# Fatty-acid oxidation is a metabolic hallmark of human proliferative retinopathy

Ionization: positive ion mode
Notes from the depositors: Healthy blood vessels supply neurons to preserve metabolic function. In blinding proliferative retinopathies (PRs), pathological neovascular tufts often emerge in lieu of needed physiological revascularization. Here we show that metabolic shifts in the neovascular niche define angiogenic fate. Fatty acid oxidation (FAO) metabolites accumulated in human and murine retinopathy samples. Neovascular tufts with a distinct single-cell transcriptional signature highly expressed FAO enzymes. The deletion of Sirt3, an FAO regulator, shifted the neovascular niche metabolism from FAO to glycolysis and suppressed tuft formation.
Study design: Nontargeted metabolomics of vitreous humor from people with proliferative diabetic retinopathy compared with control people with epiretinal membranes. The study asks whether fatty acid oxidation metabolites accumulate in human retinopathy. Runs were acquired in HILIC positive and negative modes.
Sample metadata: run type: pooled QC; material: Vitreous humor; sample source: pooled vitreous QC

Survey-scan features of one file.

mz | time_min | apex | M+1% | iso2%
149.023 | 10.98 | 6.1e5 | - | -
143.959 | 10.98 | 2.0e5 | - | -
141.000 | 10.99 | 9.4e5 | - | -
214.084 | 11.01 | 1.2e5 | - | -
125.986 | 11.05 | 1.4e6 | - | -
205.155 | 11.05 | 5.5e5 | 10 | -
214.084 | 11.07 | 1.0e5 | - | -
149.023 | 11.09 | 6.3e5 | - | -
146.980 | 11.13 | 1.7e6 | - | -
125.986 | 11.14 | 1.5e6 | - | -
118.065 | 11.14 | 6.9e5 | - | -
184.985 | 11.14 | 4.4e5 | - | -
143.959 | 11.14 | 1.8e5 | - | -
147.993 | 11.14 | 9.8e4 | - | -
84.960 | 11.15 | 3.7e5 | - | -
121.966 | 11.15 | 3.2e5 | - | -
214.084 | 11.15 | 1.2e5 | - | -
217.107 | 11.15 | 7.9e5 | - | -
149.023 | 11.15 | 6.0e5 | - | -
103.956 | 11.15 | 3.2e5 | - | -
141.000 | 11.16 | 9.8e5 | - | -
123.964 | 11.16 | 1.5e5 | - | -
105.954 | 11.18 | 1.6e5 | - | -
184.985 | 11.20 | 3.8e5 | - | -
84.960 | 11.21 | 3.6e5 | - | -
114.091 | 11.22 | 7.3e5 | - | -
167.013 | 11.22 | 8.1e5 | - | -
143.959 | 11.25 | 1.6e5 | - | -
184.985 | 11.26 | 4.3e5 | - | -
84.960 | 11.27 | 3.7e5 | - | -
149.023 | 11.30 | 6.2e5 | - | -
143.959 | 11.30 | 1.7e5 | - | -
217.107 | 11.31 | 7.6e5 | - | -
216.085 | 11.31 | 7.1e5 | - | -
214.084 | 11.32 | 1.2e5 | - | -
129.102 | 11.33 | 3.4e5 | - | -
125.986 | 11.34 | 1.4e6 | - | -
143.959 | 11.34 | 1.8e5 | - | -
217.107 | 11.36 | 7.4e5 | - | -
184.985 | 11.36 | 4.1e5 | - | -
173.081 | 11.36 | 1.0e5 | - | -
143.959 | 11.37 | 1.9e5 | - | -
167.013 | 11.40 | 7.8e5 | - | -
130.086 | 11.43 | 1.9e5 | 8 | -
125.986 | 11.44 | 1.4e6 | - | -
184.985 | 11.45 | 3.7e5 | - | -
217.107 | 11.49 | 7.5e5 | - | -
84.960 | 11.53 | 3.6e5 | - | -
184.985 | 11.54 | 3.7e5 | - | -
214.085 | 11.60 | 1.0e5 | - | -
184.985 | 11.61 | 3.7e5 | - | -
159.969 | 11.62 | 6.0e5 | - | -
125.986 | 11.64 | 1.4e6 | - | -
149.023 | 11.67 | 6.6e5 | - | -
144.982 | 11.68 | 1.5e6 | - | -
125.986 | 11.69 | 1.3e6 | - | -
143.959 | 11.69 | 1.5e5 | - | -
184.985 | 11.70 | 3.4e5 | - | -
179.128 | 11.70 | 2.0e5 | 18 | -
143.959 | 11.74 | 1.5e5 | - | -
217.107 | 11.78 | 7.8e5 | - | -
84.960 | 11.78 | 3.9e5 | - | -
143.959 | 11.78 | 1.6e5 | - | -
173.081 | 11.80 | 1.0e5 | - | -
184.985 | 11.81 | 3.1e5 | - | -
143.959 | 11.84 | 1.5e5 | - | -
214.084 | 11.84 | 1.2e5 | - | -
184.985 | 11.88 | 3.3e5 | - | -
184.073 | 11.89 | 2.1e5 | - | -
125.986 | 11.91 | 1.4e6 | - | -
125.986 | 11.93 | 1.4e6 | - | -
144.982 | 11.95 | 1.5e6 | - | -
184.985 | 11.95 | 3.1e5 | - | -
143.959 | 11.96 | 1.5e5 | - | -
149.023 | 11.98 | 6.4e5 | - | -
184.985 | 11.98 | 3.3e5 | - | -
159.969 | 12.01 | 5.7e5 | 4 | -
143.959 | 12.01 | 1.5e5 | - | -
143.959 | 12.08 | 1.5e5 | - | -
214.084 | 12.09 | 1.4e5 | - | -
173.081 | 12.09 | 1.1e5 | - | -
118.065 | 12.10 | 6.8e5 | - | -
125.986 | 12.12 | 1.3e6 | - | -
184.985 | 12.13 | 3.1e5 | - | -
149.023 | 12.18 | 6.0e5 | - | -
214.084 | 12.18 | 1.3e5 | - | -
143.959 | 12.22 | 1.3e5 | - | -
217.107 | 12.23 | 7.3e5 | - | -
144.982 | 12.24 | 1.7e6 | - | -
125.986 | 12.24 | 1.3e6 | - | -
118.065 | 12.28 | 6.4e5 | - | -
214.084 | 12.28 | 1.3e5 | - | -
100.076 | 12.32 | 4.1e5 | - | -
143.959 | 12.35 | 1.5e5 | - | -
217.107 | 12.36 | 7.8e5 | - | -
149.023 | 12.38 | 6.1e5 | - | -
143.959 | 12.39 | 1.3e5 | - | -
125.986 | 12.43 | 1.3e6 | - | -
149.023 | 12.44 | 6.1e5 | - | -
163.133 | 12.44 | 4.1e5 | - | -
173.081 | 12.44 | 1.1e5 | - | -
84.960 | 12.45 | 3.5e5 | - | -
184.985 | 12.49 | 2.7e5 | - | -
214.084 | 12.49 | 1.3e5 | - | -
125.986 | 12.50 | 1.3e6 | - | -
118.065 | 12.52 | 6.5e5 | - | -
143.959 | 12.55 | 1.7e5 | - | -
149.023 | 12.56 | 6.3e5 | - | -
195.102 | 12.56 | 1.7e5 | - | -
184.985 | 12.59 | 2.9e5 | - | -
143.959 | 12.66 | 1.4e5 | - | -
159.969 | 12.69 | 6.4e5 | 3 | -
143.959 | 12.69 | 1.5e5 | - | -
105.954 | 12.69 | 1.0e5 | - | -
125.986 | 12.70 | 1.2e6 | - | -
184.985 | 12.71 | 3.0e5 | - | -
149.023 | 12.73 | 6.3e5 | - | -
118.065 | 12.76 | 6.3e5 | - | -
84.960 | 12.78 | 3.4e5 | - | -
123.964 | 12.78 | 1.3e5 | - | -
214.084 | 12.78 | 1.3e5 | - | -
143.959 | 12.79 | 1.4e5 | - | -
125.986 | 12.80 | 1.3e6 | - | -
84.960 | 12.80 | 3.5e5 | - | -
114.091 | 12.81 | 6.8e5 | - | -
214.084 | 12.82 | 1.3e5 | - | -
135.101 | 12.88 | 5.7e5 | - | -
149.023 | 12.90 | 6.2e5 | - | -
125.986 | 12.91 | 1.2e6 | - | -
184.985 | 12.92 | 2.7e5 | 8 | -
143.959 | 12.93 | 1.3e5 | - | -
159.969 | 12.95 | 6.2e5 | - | -
214.084 | 12.95 | 1.2e5 | - | -
125.986 | 12.96 | 1.2e6 | - | -
149.023 | 12.96 | 6.0e5 | - | -
118.065 | 12.99 | 6.2e5 | - | -
143.959 | 12.99 | 1.5e5 | - | -
184.985 | 13.00 | 2.8e5 | - | -
125.986 | 13.00 | 1.2e6 | - | -
114.091 | 13.01 | 6.8e5 | - | -
141.000 | 13.03 | 1.1e6 | - | -
143.959 | 13.03 | 1.3e5 | - | -
214.084 | 13.04 | 1.3e5 | - | -
118.065 | 13.06 | 6.3e5 | - | -
146.980 | 13.06 | 5.8e5 | - | -
163.133 | 13.06 | 4.3e5 | - | -
173.081 | 13.06 | 9.6e4 | - | -
144.982 | 13.07 | 1.3e6 | - | -
217.107 | 13.07 | 7.5e5 | - | -
184.985 | 13.08 | 2.5e5 | - | -
149.023 | 13.14 | 6.7e5 | - | -
118.065 | 13.14 | 6.3e5 | - | -
146.980 | 13.16 | 6.0e5 | - | -
143.959 | 13.18 | 1.4e5 | - | -
144.982 | 13.19 | 1.3e6 | - | -
84.960 | 13.19 | 3.5e5 | - | -
97.969 | 13.20 | 1.8e5 | - | -
173.081 | 13.22 | 1.1e5 | - | -
114.091 | 13.23 | 7.0e5 | - | -
159.969 | 13.27 | 6.6e5 | - | -
149.023 | 13.27 | 6.1e5 | - | -
143.959 | 13.27 | 1.4e5 | - | -
141.000 | 13.31 | 1.0e6 | - | -
118.065 | 13.32 | 6.7e5 | - | -
214.084 | 13.33 | 1.4e5 | - | -
114.091 | 13.37 | 7.4e5 | - | -
149.023 | 13.37 | 6.5e5 | - | -
118.065 | 13.37 | 6.4e5 | - | -
184.985 | 13.37 | 2.5e5 | - | -
143.959 | 13.37 | 1.1e5 | - | -
173.081 | 13.37 | 1.1e5 | - | -
125.986 | 13.39 | 1.2e6 | - | -
184.985 | 13.46 | 2.4e5 | - | -
143.959 | 13.46 | 1.3e5 | - | -
144.982 | 13.48 | 1.3e6 | - | -
141.000 | 13.48 | 1.1e6 | - | -
149.023 | 13.48 | 6.4e5 | - | -
159.969 | 13.48 | 6.3e5 | - | -
114.091 | 13.49 | 6.9e5 | - | -
217.107 | 13.50 | 7.5e5 | - | -
167.013 | 13.52 | 6.5e5 | - | -
144.982 | 13.53 | 1.3e6 | - | -
184.985 | 13.56 | 2.6e5 | - | -
214.085 | 13.56 | 1.0e5 | - | -
144.982 | 13.60 | 1.3e6 | - | -
135.101 | 13.60 | 5.9e5 | - | -
143.959 | 13.60 | 1.2e5 | - | -
217.107 | 13.61 | 7.2e5 | - | -
143.959 | 13.67 | 1.2e5 | - | -
144.982 | 13.68 | 1.4e6 | - | -
125.986 | 13.68 | 1.2e6 | - | -
184.985 | 13.68 | 2.5e5 | - | -
217.107 | 13.70 | 6.6e5 | - | -
97.969 | 13.73 | 1.8e5 | - | -
146.980 | 13.75 | 6.3e5 | - | -
217.107 | 13.75 | 7.1e5 | - | -
125.986 | 13.76 | 1.1e6 | - | -
125.986 | 13.81 | 1.1e6 | - | -
143.959 | 13.82 | 1.2e5 | - | -
118.065 | 13.82 | 6.6e5 | - | -
